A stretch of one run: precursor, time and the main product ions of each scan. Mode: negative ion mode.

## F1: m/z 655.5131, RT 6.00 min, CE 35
(123.8498, 100)
(139.9128, 76)
(141.9131, 99)
(145.8656, 80)
(166.0890, 93)
(238.0573, 86)
(288.3510, 84)
(343.2347, 85)
(371.0389, 92)

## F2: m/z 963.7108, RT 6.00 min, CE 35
(101.0538, 40)
(121.9772, 47)
(186.8867, 78)
(227.1577, 75)
(294.2120, 78)
(306.8065, 80)
(316.6805, 76)
(331.0810, 74)
(499.9902, 81)
(614.2618, 74)
(911.3895, 100)

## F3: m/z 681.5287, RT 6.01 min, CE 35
(150.0507, 97)
(156.9523, 93)
(304.1761, 100)
(397.7271, 93)
(491.2227, 88)
(564.4088, 90)

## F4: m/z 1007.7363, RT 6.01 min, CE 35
(101.1371, 19)
(107.0490, 19)
(115.0538, 20)
(281.2475, 100)
(293.2109, 35)
(403.9100, 35)
(554.2336, 38)
(661.3713, 32)
(693.6786, 30)
(900.6549, 43)

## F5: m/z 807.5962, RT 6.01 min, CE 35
(125.0964, 37)
(227.1998, 11)
(253.2162, 22)
(255.2318, 51)
(281.2474, 17)
(297.2414, 15)
(410.7171, 10)
(527.3925, 16)
(541.3692, 10)
(629.5200, 48)
(652.6829, 10)
(761.4189, 44)
(761.6166, 23)
(807.6035, 100)

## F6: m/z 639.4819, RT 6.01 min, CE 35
(93.8901, 22)
(97.8767, 18)
(99.0081, 100)
(144.1350, 17)
(180.0397, 21)
(253.0843, 20)
(299.3089, 20)
(419.8670, 21)
(574.0743, 19)
(618.1780, 19)

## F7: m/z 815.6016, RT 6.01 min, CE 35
(179.1070, 9)
(197.1175, 15)
(241.1063, 4)
(253.2164, 6)
(255.2320, 19)
(279.2319, 14)
(281.2477, 11)
(297.1337, 3)
(315.1432, 3)
(353.1696, 2)
(551.3589, 3)
(553.3737, 11)
(577.3723, 7)
(815.6023, 100)

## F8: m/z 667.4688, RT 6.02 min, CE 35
(106.1678, 9)
(127.2221, 8)
(173.4085, 100)
(174.8050, 9)
(177.0249, 8)
(366.3099, 8)

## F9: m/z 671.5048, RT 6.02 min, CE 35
(144.9412, 92)
(224.1767, 84)
(255.2321, 97)
(293.0142, 95)
(425.3406, 90)
(459.1190, 100)
(576.6849, 97)
(632.8383, 96)

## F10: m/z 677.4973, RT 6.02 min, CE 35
(119.1418, 78)
(163.8721, 78)
(164.8856, 77)
(185.0781, 85)
(224.9959, 78)
(299.3068, 94)
(433.0594, 94)
(629.7685, 100)

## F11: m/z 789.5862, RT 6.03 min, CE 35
(253.2150, 14)
(255.2311, 11)
(281.2473, 20)
(413.2321, 10)
(463.9995, 10)
(681.5854, 11)
(729.5493, 11)
(789.5856, 100)

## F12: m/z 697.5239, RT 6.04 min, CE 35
(85.8932, 40)
(223.1192, 38)
(281.2475, 100)
(293.1729, 52)
(453.9079, 38)
(487.0476, 43)

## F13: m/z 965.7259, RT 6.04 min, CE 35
(154.9862, 75)
(209.8032, 71)
(225.2381, 65)
(255.2309, 100)
(336.3964, 80)
(427.0279, 78)
(527.1691, 86)
(554.2874, 100)
(691.8466, 86)
(766.0197, 76)
(783.8692, 91)
(819.1602, 83)
(868.4885, 95)
(940.9434, 80)

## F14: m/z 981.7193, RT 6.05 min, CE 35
(99.1154, 19)
(133.9115, 23)
(138.9122, 24)
(161.8078, 27)
(189.8858, 32)
(235.8518, 33)
(253.2156, 39)
(255.2315, 100)
(293.2105, 90)
(302.9051, 36)
(596.2487, 39)
(765.3256, 35)
(796.4726, 39)

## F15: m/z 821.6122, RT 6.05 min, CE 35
(100.1285, 3)
(118.0780, 3)
(179.1580, 4)
(187.0579, 4)
(193.8864, 4)
(243.7250, 4)
(253.2157, 8)
(255.2318, 8)
(281.2466, 14)
(295.1098, 5)
(586.1712, 4)
(703.5317, 5)
(821.6115, 100)

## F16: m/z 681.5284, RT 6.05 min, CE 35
(123.9713, 100)
(161.2117, 68)
(164.7958, 79)
(192.1475, 71)
(226.9153, 68)
(297.8687, 73)
(361.0970, 82)
(432.2622, 71)
(453.9039, 76)
(468.4177, 70)

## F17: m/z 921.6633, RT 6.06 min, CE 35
(125.0966, 41)
(129.0550, 59)
(227.2008, 31)
(234.2772, 34)
(249.9151, 30)
(253.2152, 30)
(255.2314, 73)
(499.3600, 50)
(651.6189, 32)
(658.4520, 31)
(710.1503, 29)
(735.5737, 100)
(791.6039, 54)
(921.6535, 62)

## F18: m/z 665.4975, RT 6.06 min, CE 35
(99.0081, 100)
(126.8950, 5)
(127.0787, 5)
(172.1893, 5)
(175.0276, 5)
(278.8669, 5)
(440.4413, 5)
(614.4757, 6)
(642.7515, 6)

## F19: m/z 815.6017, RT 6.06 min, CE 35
(179.1068, 9)
(197.1170, 15)
(241.1058, 7)
(253.2169, 5)
(255.2312, 25)
(279.2316, 20)
(281.2470, 11)
(553.3728, 5)
(555.0413, 4)
(577.3713, 4)
(579.3897, 5)
(664.4711, 4)
(718.7248, 5)
(815.5995, 100)

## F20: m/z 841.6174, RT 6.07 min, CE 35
(161.0957, 4)
(179.1068, 10)
(197.1171, 17)
(223.1328, 4)
(253.2150, 4)
(279.2313, 19)
(281.2469, 26)
(577.3738, 10)
(579.3873, 9)
(691.0457, 4)
(705.4987, 4)
(795.5613, 7)
(820.4382, 4)
(841.6156, 100)

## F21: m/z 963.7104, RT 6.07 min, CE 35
(139.9057, 57)
(148.0733, 56)
(152.8140, 71)
(294.9958, 75)
(329.6775, 89)
(350.1950, 78)
(386.8488, 72)
(400.4582, 70)
(404.7344, 81)
(445.0330, 77)
(660.4402, 88)
(727.0191, 79)
(740.4575, 100)
(903.2396, 93)

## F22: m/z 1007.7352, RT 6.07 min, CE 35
(119.0118, 24)
(122.9010, 24)
(136.1570, 25)
(138.1333, 26)
(146.1328, 29)
(232.0978, 34)
(281.2464, 100)
(287.7576, 35)
(293.2106, 56)
(297.7986, 29)
(379.0627, 33)
(722.8195, 39)
(730.3866, 37)
(886.0707, 34)

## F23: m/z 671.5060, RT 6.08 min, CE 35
(255.2314, 95)
(361.1126, 89)
(376.7088, 90)
(422.8419, 81)
(516.3781, 100)

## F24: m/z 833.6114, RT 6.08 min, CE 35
(125.0967, 6)
(143.8226, 7)
(164.9673, 6)
(234.2496, 7)
(241.1065, 8)
(253.2158, 23)
(255.2312, 14)
(279.2318, 10)
(281.2470, 46)
(405.8290, 7)
(744.8942, 10)
(765.5870, 21)
(780.8746, 9)
(833.6119, 100)

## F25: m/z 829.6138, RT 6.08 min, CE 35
(117.8393, 5)
(123.8681, 6)
(126.9709, 5)
(135.8203, 6)
(136.1718, 6)
(151.1127, 7)
(245.0514, 8)
(274.9358, 7)
(279.2311, 9)
(281.2466, 24)
(354.2719, 7)
(367.0717, 8)
(467.3134, 8)
(829.6160, 100)

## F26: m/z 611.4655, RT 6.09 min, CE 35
(94.9502, 18)
(95.0829, 17)
(106.1404, 22)
(225.1123, 40)
(228.8323, 18)
(243.1224, 26)
(252.0240, 18)
(258.2753, 20)
(289.0328, 19)
(319.8665, 19)
(391.2316, 27)
(505.3176, 40)
(565.3727, 25)
(611.4664, 100)

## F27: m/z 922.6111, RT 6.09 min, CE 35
(119.8803, 11)
(129.0547, 17)
(218.1987, 15)
(219.0679, 18)
(382.1616, 18)
(422.7628, 17)
(467.7157, 19)
(546.6619, 23)
(676.5501, 20)
(786.4519, 20)
(792.6039, 38)
(817.1135, 21)
(876.6025, 100)

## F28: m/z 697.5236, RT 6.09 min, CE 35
(146.9755, 62)
(258.2593, 51)
(280.8001, 51)
(281.2475, 100)
(334.1855, 55)
(371.1904, 55)
(375.0476, 60)
(470.0722, 55)
(480.2965, 63)
(689.5142, 63)

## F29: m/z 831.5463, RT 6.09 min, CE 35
(92.0779, 17)
(97.1139, 16)
(112.9850, 100)
(123.8980, 27)
(138.9727, 23)
(148.9252, 24)
(162.0957, 26)
(226.7773, 31)
(281.2466, 42)
(283.8356, 33)
(337.7801, 30)
(369.1347, 31)
(637.7701, 35)
(703.5378, 87)

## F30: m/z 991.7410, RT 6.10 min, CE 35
(103.0204, 51)
(106.9071, 63)
(109.0646, 61)
(121.1338, 67)
(143.0529, 70)
(182.0111, 82)
(219.8717, 84)
(476.9792, 91)
(524.9256, 100)
(610.3171, 88)
(621.8828, 91)
(925.6075, 89)

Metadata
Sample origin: Homo sapiens
Acquired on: Obitrap ID-X Tribrid
Time: 2-10 days (fresh, pre-placement)
Decomposition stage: Fresh
Clinical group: deceased body donor
Method: HILIC, negative ESI, metabolomics
Material: tibial bone
Data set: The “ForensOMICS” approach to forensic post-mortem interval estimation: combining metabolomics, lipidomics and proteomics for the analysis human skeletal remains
